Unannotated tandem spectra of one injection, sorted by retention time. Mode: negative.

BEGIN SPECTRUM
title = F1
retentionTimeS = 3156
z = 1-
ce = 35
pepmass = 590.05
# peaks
206.93 (I=64)
208.05 (I=10)
218.91 (I=8)
304.10 (I=100)
305.16 (I=20)
448.84 (I=91)
449.96 (I=18)
452.69 (I=10)
462.90 (I=13)
496.96 (I=6)
519.92 (I=12)
520.64 (I=15)
521.79 (I=12)
522.74 (I=100)
531.86 (I=50)
532.85 (I=25)
542.04 (I=13)
542.87 (I=16)
543.85 (I=21)
545.86 (I=6)
567.24 (I=7)
571.43 (I=7)
END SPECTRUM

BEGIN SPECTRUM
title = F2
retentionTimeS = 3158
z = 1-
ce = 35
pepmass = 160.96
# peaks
74.98 (I=5)
103.24 (I=10)
119.24 (I=6)
120.93 (I=6)
124.91 (I=100)
125.98 (I=12)
133.04 (I=5)
134.12 (I=4)
160.95 (I=94)
END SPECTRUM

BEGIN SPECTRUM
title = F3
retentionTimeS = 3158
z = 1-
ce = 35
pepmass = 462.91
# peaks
160.96 (I=4)
162.86 (I=4)
218.93 (I=5)
219.99 (I=1)
220.84 (I=5)
287.04 (I=1)
326.88 (I=1)
394.85 (I=4)
402.80 (I=11)
404.03 (I=15)
404.86 (I=100)
405.78 (I=15)
415.84 (I=2)
417.03 (I=2)
END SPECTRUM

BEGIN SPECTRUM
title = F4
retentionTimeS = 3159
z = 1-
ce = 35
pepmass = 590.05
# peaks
206.91 (I=51)
304.02 (I=63)
305.15 (I=10)
369.97 (I=15)
448.80 (I=100)
449.95 (I=16)
452.48 (I=13)
462.88 (I=10)
496.90 (I=12)
504.73 (I=8)
520.16 (I=9)
520.90 (I=19)
522.04 (I=14)
522.80 (I=89)
531.83 (I=77)
533.02 (I=22)
541.87 (I=9)
542.75 (I=13)
543.85 (I=14)
544.84 (I=20)
545.85 (I=10)
571.84 (I=7)
END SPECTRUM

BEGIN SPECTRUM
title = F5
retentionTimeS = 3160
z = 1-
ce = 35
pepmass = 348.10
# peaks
207.03 (I=100)
207.99 (I=4)
278.89 (I=7)
280.84 (I=3)
290.92 (I=38)
304.05 (I=96)
305.07 (I=6)
320.99 (I=1)
END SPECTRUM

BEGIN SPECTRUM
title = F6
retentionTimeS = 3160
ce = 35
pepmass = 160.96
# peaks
71.06 (I=2)
84.83 (I=4)
116.03 (I=7)
124.86 (I=57)
126.90 (I=4)
143.12 (I=3)
160.96 (I=100)
END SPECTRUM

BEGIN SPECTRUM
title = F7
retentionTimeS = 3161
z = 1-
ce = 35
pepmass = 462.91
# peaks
160.81 (I=2)
162.92 (I=2)
218.90 (I=5)
220.08 (I=1)
220.99 (I=4)
394.11 (I=3)
395.00 (I=3)
402.83 (I=11)
403.97 (I=11)
404.80 (I=100)
405.88 (I=14)
415.76 (I=5)
417.36 (I=2)
419.65 (I=1)
445.29 (I=1)
447.29 (I=1)
END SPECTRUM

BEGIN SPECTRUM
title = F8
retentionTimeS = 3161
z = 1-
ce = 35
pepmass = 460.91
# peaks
160.92 (I=4)
207.06 (I=2)
218.90 (I=11)
304.06 (I=4)
324.60 (I=2)
372.13 (I=1)
392.93 (I=5)
402.82 (I=100)
403.88 (I=13)
413.82 (I=3)
415.02 (I=1)
415.90 (I=2)
416.55 (I=1)
END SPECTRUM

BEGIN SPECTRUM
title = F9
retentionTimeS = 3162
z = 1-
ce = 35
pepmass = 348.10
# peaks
206.99 (I=100)
208.03 (I=4)
278.92 (I=6)
281.01 (I=2)
288.82 (I=1)
290.83 (I=41)
303.99 (I=99)
305.00 (I=8)
320.84 (I=2)
END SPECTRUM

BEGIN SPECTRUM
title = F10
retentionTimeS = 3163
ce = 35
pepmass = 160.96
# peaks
92.94 (I=14)
96.99 (I=4)
115.99 (I=5)
124.98 (I=88)
125.88 (I=7)
126.83 (I=7)
127.47 (I=3)
131.22 (I=6)
133.12 (I=7)
160.95 (I=100)
END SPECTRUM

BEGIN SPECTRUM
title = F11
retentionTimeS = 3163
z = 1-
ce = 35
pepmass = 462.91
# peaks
160.95 (I=2)
162.97 (I=2)
218.86 (I=4)
220.98 (I=4)
393.76 (I=1)
394.97 (I=5)
402.80 (I=7)
403.93 (I=15)
404.79 (I=100)
405.91 (I=17)
415.94 (I=3)
416.97 (I=1)
445.90 (I=1)
END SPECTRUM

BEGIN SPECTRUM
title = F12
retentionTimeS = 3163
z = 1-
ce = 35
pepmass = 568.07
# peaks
207.01 (I=15)
218.93 (I=6)
304.00 (I=7)
322.68 (I=4)
324.77 (I=2)
347.93 (I=100)
348.96 (I=8)
416.16 (I=2)
432.55 (I=3)
471.16 (I=2)
484.53 (I=4)
498.92 (I=6)
499.72 (I=5)
500.75 (I=17)
508.72 (I=17)
510.74 (I=6)
520.70 (I=7)
521.63 (I=14)
522.78 (I=5)
524.34 (I=2)
548.42 (I=2)
549.85 (I=3)
END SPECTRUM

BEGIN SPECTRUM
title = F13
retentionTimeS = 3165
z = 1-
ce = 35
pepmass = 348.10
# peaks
206.95 (I=100)
207.97 (I=4)
278.98 (I=7)
279.86 (I=1)
280.98 (I=2)
290.94 (I=38)
304.02 (I=98)
305.03 (I=9)
320.80 (I=1)
END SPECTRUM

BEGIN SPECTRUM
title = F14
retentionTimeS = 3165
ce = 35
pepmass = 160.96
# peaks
71.06 (I=2)
92.51 (I=1)
112.97 (I=5)
115.09 (I=2)
118.00 (I=3)
124.84 (I=50)
126.12 (I=2)
130.93 (I=6)
160.98 (I=100)
END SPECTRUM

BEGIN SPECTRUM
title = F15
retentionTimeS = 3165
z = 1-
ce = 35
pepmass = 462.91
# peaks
161.00 (I=3)
162.92 (I=3)
218.92 (I=8)
219.90 (I=2)
220.86 (I=4)
394.83 (I=3)
402.89 (I=2)
403.82 (I=13)
404.79 (I=100)
405.72 (I=14)
415.87 (I=3)
416.83 (I=2)
447.35 (I=1)
END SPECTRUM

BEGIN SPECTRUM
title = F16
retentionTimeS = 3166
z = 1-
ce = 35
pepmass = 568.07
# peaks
207.02 (I=17)
218.96 (I=4)
304.12 (I=21)
322.90 (I=6)
324.91 (I=3)
344.19 (I=2)
347.80 (I=100)
348.92 (I=8)
432.88 (I=5)
498.81 (I=9)
500.34 (I=5)
500.99 (I=5)
506.05 (I=2)
508.98 (I=4)
509.76 (I=2)
511.00 (I=2)
520.59 (I=3)
521.64 (I=11)
524.74 (I=4)
548.39 (I=2)
549.32 (I=2)
550.32 (I=2)
END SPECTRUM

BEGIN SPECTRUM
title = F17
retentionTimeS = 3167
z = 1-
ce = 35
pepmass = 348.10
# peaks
206.99 (I=94)
208.06 (I=3)
278.94 (I=5)
281.03 (I=1)
290.89 (I=34)
304.06 (I=100)
305.14 (I=6)
320.92 (I=1)
END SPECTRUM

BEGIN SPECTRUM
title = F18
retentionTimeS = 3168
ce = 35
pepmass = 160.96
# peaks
89.14 (I=3)
116.14 (I=7)
124.97 (I=81)
126.75 (I=5)
130.93 (I=2)
142.72 (I=3)
160.93 (I=100)
END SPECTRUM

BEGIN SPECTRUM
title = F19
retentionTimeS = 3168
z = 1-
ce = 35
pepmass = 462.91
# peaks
160.90 (I=3)
162.89 (I=3)
218.94 (I=5)
220.92 (I=6)
286.80 (I=1)
394.76 (I=4)
402.96 (I=5)
403.86 (I=13)
404.83 (I=100)
405.87 (I=18)
415.93 (I=3)
417.00 (I=3)
417.89 (I=2)
END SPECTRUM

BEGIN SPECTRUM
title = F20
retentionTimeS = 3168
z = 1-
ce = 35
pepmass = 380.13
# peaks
242.81 (I=4)
265.04 (I=41)
266.09 (I=5)
302.06 (I=100)
303.18 (I=19)
310.82 (I=6)
312.85 (I=1)
320.94 (I=2)
322.92 (I=1)
334.99 (I=3)
337.11 (I=2)
346.12 (I=5)
END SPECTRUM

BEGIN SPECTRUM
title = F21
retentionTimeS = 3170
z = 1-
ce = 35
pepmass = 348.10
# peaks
206.99 (I=95)
208.11 (I=5)
278.82 (I=6)
280.91 (I=3)
290.84 (I=40)
304.01 (I=100)
305.06 (I=7)
END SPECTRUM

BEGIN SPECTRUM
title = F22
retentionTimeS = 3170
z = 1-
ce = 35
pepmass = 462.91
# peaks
160.97 (I=2)
162.94 (I=2)
218.97 (I=6)
220.01 (I=2)
220.89 (I=3)
393.93 (I=1)
394.78 (I=3)
402.75 (I=3)
403.88 (I=13)
404.80 (I=100)
405.90 (I=15)
415.91 (I=2)
417.96 (I=2)
END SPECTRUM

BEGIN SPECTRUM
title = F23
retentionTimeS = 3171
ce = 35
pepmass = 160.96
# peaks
114.85 (I=2)
115.99 (I=3)
116.89 (I=5)
124.99 (I=40)
128.78 (I=3)
131.12 (I=8)
134.20 (I=3)
141.85 (I=2)
160.92 (I=100)
END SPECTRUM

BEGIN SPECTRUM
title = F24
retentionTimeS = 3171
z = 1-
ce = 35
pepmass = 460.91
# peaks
161.03 (I=4)
207.04 (I=2)
218.95 (I=8)
304.17 (I=1)
324.83 (I=1)
371.18 (I=1)
371.98 (I=2)
392.88 (I=4)
393.91 (I=3)
402.71 (I=100)
403.78 (I=14)
413.84 (I=3)
414.86 (I=2)
415.82 (I=5)
416.68 (I=2)
END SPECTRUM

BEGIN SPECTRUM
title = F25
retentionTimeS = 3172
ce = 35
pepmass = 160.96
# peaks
88.80 (I=4)
92.95 (I=10)
98.84 (I=2)
116.16 (I=3)
124.94 (I=45)
125.79 (I=4)
131.14 (I=5)
133.10 (I=4)
142.98 (I=2)
143.87 (I=8)
160.93 (I=100)
END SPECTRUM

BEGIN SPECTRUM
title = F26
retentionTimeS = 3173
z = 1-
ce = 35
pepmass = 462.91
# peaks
160.86 (I=2)
162.91 (I=3)
218.95 (I=4)
219.98 (I=1)
220.97 (I=5)
287.03 (I=1)
393.67 (I=1)
394.70 (I=3)
395.53 (I=3)
402.78 (I=3)
404.01 (I=21)
404.84 (I=100)
405.82 (I=16)
415.88 (I=5)
417.04 (I=2)
417.86 (I=3)
432.09 (I=1)
END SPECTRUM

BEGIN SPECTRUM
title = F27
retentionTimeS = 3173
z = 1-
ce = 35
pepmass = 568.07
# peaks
207.02 (I=11)
218.94 (I=7)
304.04 (I=11)
322.96 (I=4)
324.98 (I=6)
347.85 (I=100)
348.78 (I=3)
362.88 (I=2)
431.75 (I=2)
484.81 (I=2)
488.23 (I=2)
498.77 (I=6)
500.52 (I=16)
506.31 (I=4)
507.30 (I=2)
508.26 (I=2)
509.04 (I=4)
511.03 (I=3)
520.86 (I=2)
521.74 (I=6)
544.94 (I=2)
548.07 (I=2)
END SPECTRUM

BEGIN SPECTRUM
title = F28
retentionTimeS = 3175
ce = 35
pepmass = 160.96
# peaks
72.83 (I=3)
88.85 (I=2)
116.10 (I=7)
124.95 (I=32)
130.92 (I=3)
160.92 (I=100)
END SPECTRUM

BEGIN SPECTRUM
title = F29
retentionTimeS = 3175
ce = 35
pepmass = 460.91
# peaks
160.98 (I=4)
207.11 (I=2)
218.95 (I=8)
304.05 (I=2)
318.91 (I=1)
372.04 (I=1)
391.75 (I=1)
392.90 (I=8)
402.78 (I=100)
403.86 (I=14)
413.85 (I=3)
414.76 (I=1)
415.85 (I=5)
END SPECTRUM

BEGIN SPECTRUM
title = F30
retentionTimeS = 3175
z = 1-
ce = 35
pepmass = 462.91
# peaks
161.02 (I=2)
162.90 (I=2)
218.98 (I=6)
219.87 (I=1)
220.91 (I=6)
394.86 (I=5)
396.07 (I=1)
402.82 (I=12)
404.05 (I=19)
404.83 (I=100)
405.91 (I=19)
415.76 (I=2)
416.95 (I=3)
418.78 (I=1)
446.16 (I=1)
447.39 (I=1)
END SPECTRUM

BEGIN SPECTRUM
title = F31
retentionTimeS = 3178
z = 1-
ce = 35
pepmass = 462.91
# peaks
161.13 (I=3)
163.03 (I=2)
219.01 (I=10)
220.79 (I=9)
286.90 (I=2)
393.74 (I=3)
394.78 (I=6)
395.66 (I=1)
402.80 (I=3)
404.02 (I=23)
404.83 (I=100)
405.91 (I=20)
415.87 (I=6)
416.90 (I=4)
417.93 (I=3)
420.20 (I=1)
443.01 (I=1)
445.24 (I=1)
447.45 (I=1)
END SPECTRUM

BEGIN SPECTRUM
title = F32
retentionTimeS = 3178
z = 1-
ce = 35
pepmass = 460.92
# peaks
160.90 (I=4)
207.04 (I=1)
218.88 (I=9)
304.23 (I=2)
318.94 (I=1)
324.81 (I=1)
392.91 (I=6)
394.02 (I=1)
402.82 (I=100)
403.86 (I=20)
413.83 (I=4)
414.74 (I=3)
415.81 (I=3)
416.81 (I=2)
END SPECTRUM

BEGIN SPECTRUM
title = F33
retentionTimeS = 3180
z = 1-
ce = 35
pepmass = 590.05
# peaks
206.97 (I=81)
208.06 (I=9)
304.04 (I=64)
304.90 (I=16)
348.92 (I=9)
370.13 (I=12)
448.90 (I=100)
449.97 (I=12)
462.20 (I=9)
464.77 (I=8)
503.90 (I=8)
520.08 (I=12)
520.89 (I=10)
521.99 (I=26)
522.90 (I=98)
531.94 (I=74)
533.02 (I=23)
541.78 (I=13)
542.83 (I=21)
543.76 (I=11)
544.57 (I=10)
546.90 (I=10)
END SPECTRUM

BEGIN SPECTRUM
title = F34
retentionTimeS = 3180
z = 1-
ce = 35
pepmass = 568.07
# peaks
207.05 (I=23)
218.92 (I=4)
304.11 (I=15)
322.86 (I=4)
324.86 (I=3)
347.32 (I=11)
347.95 (I=100)
432.10 (I=3)
432.94 (I=2)
484.74 (I=4)
498.72 (I=8)
499.62 (I=3)
500.70 (I=17)
501.36 (I=3)
506.36 (I=5)
508.78 (I=6)
520.72 (I=4)
521.85 (I=4)
523.17 (I=2)
524.57 (I=3)
548.91 (I=4)
550.96 (I=2)
END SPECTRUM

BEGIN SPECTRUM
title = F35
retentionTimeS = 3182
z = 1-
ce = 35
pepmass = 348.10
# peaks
206.96 (I=100)
207.95 (I=4)
278.84 (I=6)
280.90 (I=2)
290.81 (I=38)
292.01 (I=1)
303.97 (I=98)
305.06 (I=9)
320.87 (I=1)
END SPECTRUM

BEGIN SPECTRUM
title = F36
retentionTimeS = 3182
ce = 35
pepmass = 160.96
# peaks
93.86 (I=3)
105.47 (I=6)
124.86 (I=78)
126.32 (I=6)
129.70 (I=10)
160.82 (I=100)
END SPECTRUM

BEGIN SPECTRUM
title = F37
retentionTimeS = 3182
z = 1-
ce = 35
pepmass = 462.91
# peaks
160.93 (I=2)
162.96 (I=2)
218.92 (I=5)
220.98 (I=5)
287.02 (I=1)
394.91 (I=2)
395.77 (I=1)
403.02 (I=3)
403.87 (I=14)
404.81 (I=100)
405.87 (I=15)
415.68 (I=3)
416.83 (I=2)
418.25 (I=1)
END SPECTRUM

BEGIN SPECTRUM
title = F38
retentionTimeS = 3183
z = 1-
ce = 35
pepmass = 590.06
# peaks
207.06 (I=47)
304.14 (I=56)
305.12 (I=13)
349.04 (I=6)
369.96 (I=11)
448.87 (I=52)
449.85 (I=10)
452.61 (I=8)
462.85 (I=27)
496.83 (I=7)
520.56 (I=22)
522.70 (I=100)
530.69 (I=6)
531.97 (I=60)
533.03 (I=18)
541.78 (I=6)
542.75 (I=21)
543.80 (I=20)
544.90 (I=7)
545.92 (I=7)
570.79 (I=14)
579.12 (I=5)
END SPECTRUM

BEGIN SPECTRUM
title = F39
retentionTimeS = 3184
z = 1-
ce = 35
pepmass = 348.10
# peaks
206.94 (I=100)
207.94 (I=6)
278.86 (I=6)
280.75 (I=2)
290.81 (I=42)
304.00 (I=98)
305.11 (I=8)
END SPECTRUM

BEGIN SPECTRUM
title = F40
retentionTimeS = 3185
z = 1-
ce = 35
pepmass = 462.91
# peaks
161.03 (I=2)
162.93 (I=3)
219.05 (I=4)
220.89 (I=5)
286.90 (I=1)
394.04 (I=1)
395.02 (I=4)
402.85 (I=2)
403.81 (I=13)
404.78 (I=100)
405.89 (I=18)
415.92 (I=3)
416.72 (I=3)
417.91 (I=2)
END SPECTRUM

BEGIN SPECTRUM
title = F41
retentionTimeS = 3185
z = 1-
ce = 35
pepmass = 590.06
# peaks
206.96 (I=67)
208.07 (I=7)
278.96 (I=9)
303.95 (I=70)
369.89 (I=8)
448.84 (I=80)
449.80 (I=20)
451.86 (I=8)
452.64 (I=6)
462.68 (I=9)
520.17 (I=8)
520.89 (I=9)
522.10 (I=23)
522.89 (I=100)
531.84 (I=37)
532.69 (I=19)
541.73 (I=20)
542.83 (I=21)
543.95 (I=13)
544.88 (I=16)
546.04 (I=6)
570.67 (I=7)
END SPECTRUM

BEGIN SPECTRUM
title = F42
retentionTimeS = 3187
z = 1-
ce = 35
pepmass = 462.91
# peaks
160.89 (I=4)
162.90 (I=2)
218.99 (I=6)
220.02 (I=2)
220.88 (I=6)
394.96 (I=5)
402.82 (I=3)
403.80 (I=13)
404.78 (I=100)
405.82 (I=13)
415.80 (I=1)
416.94 (I=3)
418.29 (I=1)
END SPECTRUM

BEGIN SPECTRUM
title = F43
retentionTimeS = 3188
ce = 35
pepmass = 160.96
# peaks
124.98 (I=66)
125.88 (I=7)
126.84 (I=5)
130.97 (I=3)
142.67 (I=6)
160.89 (I=100)
END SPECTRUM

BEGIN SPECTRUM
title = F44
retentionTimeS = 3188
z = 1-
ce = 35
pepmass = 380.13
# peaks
157.97 (I=1)
242.76 (I=4)
265.02 (I=40)
265.98 (I=4)
302.06 (I=100)
303.20 (I=11)
305.97 (I=3)
310.79 (I=5)
320.82 (I=2)
322.87 (I=2)
334.71 (I=3)
335.98 (I=2)
336.84 (I=1)
346.05 (I=4)
347.09 (I=1)
END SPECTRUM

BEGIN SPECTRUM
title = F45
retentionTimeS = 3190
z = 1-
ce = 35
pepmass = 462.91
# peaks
161.01 (I=3)
162.91 (I=2)
218.91 (I=7)
219.94 (I=2)
220.94 (I=6)
286.78 (I=4)
380.16 (I=1)
394.68 (I=5)
395.83 (I=2)
402.91 (I=2)
404.01 (I=22)
404.81 (I=100)
405.76 (I=20)
415.94 (I=2)
416.95 (I=4)
417.79 (I=2)
418.82 (I=1)
444.51 (I=1)
445.30 (I=2)
END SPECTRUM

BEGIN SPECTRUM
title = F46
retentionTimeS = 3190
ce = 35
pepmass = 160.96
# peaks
72.89 (I=4)
75.99 (I=5)
84.82 (I=3)
88.81 (I=2)
102.94 (I=3)
115.02 (I=3)
116.88 (I=2)
124.97 (I=36)
125.78 (I=4)
126.78 (I=2)
129.02 (I=2)
131.22 (I=4)
142.33 (I=2)
143.00 (I=3)
160.93 (I=100)
END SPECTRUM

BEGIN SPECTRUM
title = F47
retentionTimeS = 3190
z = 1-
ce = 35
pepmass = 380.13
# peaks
242.73 (I=4)
264.98 (I=38)
266.10 (I=7)
302.08 (I=100)
303.07 (I=22)
305.88 (I=3)
310.80 (I=4)
311.87 (I=1)
320.90 (I=2)
323.04 (I=2)
335.09 (I=3)
336.67 (I=2)
345.85 (I=4)
END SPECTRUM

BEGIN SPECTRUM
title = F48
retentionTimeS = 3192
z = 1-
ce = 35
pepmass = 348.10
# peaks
206.97 (I=90)
208.07 (I=5)
278.88 (I=5)
280.93 (I=3)
290.90 (I=42)
303.09 (I=2)
303.99 (I=100)
305.03 (I=7)
320.81 (I=1)
END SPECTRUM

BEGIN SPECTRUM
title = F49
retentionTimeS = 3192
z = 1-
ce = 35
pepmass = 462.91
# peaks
160.97 (I=2)
162.83 (I=2)
218.98 (I=6)
220.96 (I=4)
222.02 (I=1)
394.88 (I=5)
403.66 (I=12)
404.76 (I=100)
405.84 (I=14)
416.02 (I=2)
416.88 (I=2)
417.97 (I=2)
END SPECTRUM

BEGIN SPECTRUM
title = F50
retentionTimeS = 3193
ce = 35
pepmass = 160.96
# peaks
82.69 (I=2)
101.12 (I=3)
112.77 (I=4)
116.21 (I=3)
125.05 (I=49)
125.93 (I=3)
130.96 (I=4)
132.99 (I=6)
160.98 (I=100)
END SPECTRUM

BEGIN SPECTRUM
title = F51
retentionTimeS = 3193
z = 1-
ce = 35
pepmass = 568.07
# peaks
207.02 (I=23)
218.93 (I=8)
304.05 (I=17)
320.78 (I=2)
322.88 (I=3)
325.09 (I=5)
347.21 (I=6)
347.88 (I=100)
348.85 (I=3)
432.68 (I=4)
484.76 (I=3)
498.69 (I=7)
499.77 (I=7)
500.67 (I=13)
508.38 (I=4)
508.98 (I=3)
510.72 (I=4)
520.89 (I=4)
521.79 (I=10)
522.79 (I=3)
527.14 (I=3)
548.85 (I=3)
END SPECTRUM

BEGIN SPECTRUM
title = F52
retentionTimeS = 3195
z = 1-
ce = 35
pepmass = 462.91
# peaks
161.08 (I=2)
162.99 (I=2)
218.92 (I=7)
220.96 (I=6)
392.93 (I=1)
394.89 (I=6)
402.85 (I=2)
404.06 (I=17)
404.84 (I=100)
405.96 (I=16)
415.80 (I=3)
417.07 (I=5)
417.92 (I=2)
444.50 (I=1)
445.18 (I=1)
END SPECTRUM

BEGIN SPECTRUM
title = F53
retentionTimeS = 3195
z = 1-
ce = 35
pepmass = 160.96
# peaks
71.90 (I=3)
96.78 (I=6)
100.96 (I=3)
115.94 (I=3)
119.16 (I=4)
124.96 (I=39)
126.73 (I=4)
127.37 (I=4)
133.07 (I=4)
160.92 (I=100)
END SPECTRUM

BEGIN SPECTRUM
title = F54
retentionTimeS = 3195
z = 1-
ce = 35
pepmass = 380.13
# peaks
158.03 (I=1)
242.92 (I=4)
264.96 (I=39)
266.14 (I=4)
301.99 (I=100)
303.09 (I=18)
306.10 (I=2)
310.83 (I=5)
320.76 (I=3)
333.85 (I=2)
334.86 (I=4)
335.94 (I=2)
337.10 (I=1)
345.94 (I=4)
END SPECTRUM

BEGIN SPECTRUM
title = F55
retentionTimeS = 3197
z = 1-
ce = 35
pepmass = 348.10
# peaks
206.94 (I=100)
208.06 (I=5)
278.82 (I=7)
280.88 (I=2)
290.82 (I=39)
303.97 (I=97)
305.02 (I=6)
320.80 (I=1)
END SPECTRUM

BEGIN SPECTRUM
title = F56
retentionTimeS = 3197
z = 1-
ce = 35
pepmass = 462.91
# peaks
160.96 (I=1)
162.93 (I=2)
218.91 (I=4)
220.01 (I=3)
220.97 (I=7)
370.00 (I=1)
394.14 (I=2)
394.95 (I=3)
402.84 (I=3)
403.97 (I=13)
404.87 (I=100)
405.89 (I=20)
416.34 (I=1)
416.97 (I=5)
417.91 (I=2)
END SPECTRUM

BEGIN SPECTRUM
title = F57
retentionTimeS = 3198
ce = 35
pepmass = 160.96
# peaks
70.97 (I=5)
74.91 (I=5)
89.03 (I=4)
97.80 (I=2)
114.98 (I=3)
116.01 (I=3)
117.05 (I=5)
124.95 (I=54)
125.89 (I=8)
131.06 (I=19)
143.79 (I=5)
160.93 (I=100)
END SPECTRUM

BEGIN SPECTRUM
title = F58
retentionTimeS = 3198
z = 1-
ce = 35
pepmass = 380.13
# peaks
156.03 (I=1)
217.02 (I=1)
242.81 (I=3)
265.00 (I=39)
266.12 (I=6)
302.02 (I=100)
303.02 (I=22)
305.93 (I=3)
307.09 (I=2)
310.85 (I=7)
320.82 (I=2)
322.91 (I=3)
335.00 (I=5)
336.89 (I=3)
345.92 (I=5)
360.71 (I=1)
END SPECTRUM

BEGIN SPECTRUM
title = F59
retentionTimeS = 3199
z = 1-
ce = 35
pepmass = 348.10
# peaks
206.93 (I=100)
208.04 (I=5)
278.80 (I=5)
280.98 (I=2)
290.82 (I=35)
304.01 (I=87)
305.05 (I=8)
320.90 (I=2)
END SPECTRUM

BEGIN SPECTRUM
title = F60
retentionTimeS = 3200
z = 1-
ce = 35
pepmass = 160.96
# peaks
100.85 (I=3)
115.83 (I=3)
117.66 (I=4)
124.91 (I=70)
126.09 (I=3)
131.92 (I=8)
132.83 (I=3)
141.14 (I=3)
160.97 (I=100)
END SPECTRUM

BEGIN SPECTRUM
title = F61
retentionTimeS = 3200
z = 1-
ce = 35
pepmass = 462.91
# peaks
160.87 (I=2)
162.96 (I=2)
218.94 (I=5)
220.12 (I=2)
221.01 (I=3)
393.99 (I=1)
394.89 (I=5)
395.80 (I=1)
403.09 (I=3)
404.07 (I=17)
404.82 (I=100)
405.89 (I=17)
415.36 (I=1)
416.02 (I=4)
417.06 (I=5)
417.91 (I=2)
432.03 (I=2)
443.54 (I=2)
445.44 (I=2)
END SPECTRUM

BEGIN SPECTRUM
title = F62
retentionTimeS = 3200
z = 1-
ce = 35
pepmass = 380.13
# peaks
242.88 (I=5)
265.09 (I=35)
266.06 (I=8)
302.02 (I=100)
303.13 (I=14)
306.12 (I=3)
307.26 (I=1)
310.95 (I=5)
320.96 (I=4)
322.85 (I=2)
334.88 (I=2)
336.18 (I=2)
337.02 (I=1)
346.04 (I=4)
360.87 (I=1)
END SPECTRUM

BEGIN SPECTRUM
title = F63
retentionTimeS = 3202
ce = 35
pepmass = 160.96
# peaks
70.56 (I=4)
72.87 (I=3)
88.82 (I=11)
92.96 (I=4)
96.57 (I=3)
100.77 (I=4)
124.92 (I=76)
129.90 (I=5)
131.89 (I=3)
133.00 (I=4)
142.02 (I=5)
160.96 (I=100)
END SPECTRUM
